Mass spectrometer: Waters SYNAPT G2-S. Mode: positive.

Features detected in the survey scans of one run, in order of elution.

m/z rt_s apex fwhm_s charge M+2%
301.286 724 6.8e2 3 - -
643.314 724 7.5e2 7 - -
1064.337 725 1.4e3 6 - -
936.572 725 7.2e2 10 1 -
364.314 728 7.2e2 5 - -
1034.382 729 3.2e3 18 - -
503.204 729 5.9e2 11 - -
1035.385 731 1.8e3 11 - -
385.566 731 7.9e2 14 - -
518.196 731 1.7e3 11 - -
280.096 732 1.1e3 3 - -
517.694 732 3.3e3 18 1 -
1035.396 732 7.6e2 2 - -
365.275 732 7.2e2 3 - -
567.321 733 7.1e2 4 1 -
521.676 733 6.3e2 7 - -
512.194 734 6.8e2 3 - -
912.567 735 7.5e2 5 - -
1023.377 735 6.2e2 8 - -
567.328 736 1.1e3 8 - -
1064.331 736 6.5e2 7 1 -
304.300 736 7.3e2 3 - -
603.322 736 1.3e3 9 - -
575.282 737 5.9e2 8 - -
468.388 737 8.3e2 9 1 -
413.290 737 7.7e2 14 - -
892.548 738 6.6e2 7 1 -
512.190 738 5.9e2 15 - -
296.295 738 5.9e2 8 - -
512.416 738 1.0e3 4 1 -
407.337 738 6.0e2 6 - -
229.086 739 1.2e3 19 - -
611.347 739 8.9e2 4 1 -
936.568 739 7.6e2 8 1 -
577.513 739 6.9e2 7 - -
365.137 742 6.9e2 2 - -
508.002 743 7.9e2 6 - -
600.469 743 6.7e2 8 - -
279.232 743 6.1e2 9 - -
556.441 743 9.2e2 13 - -
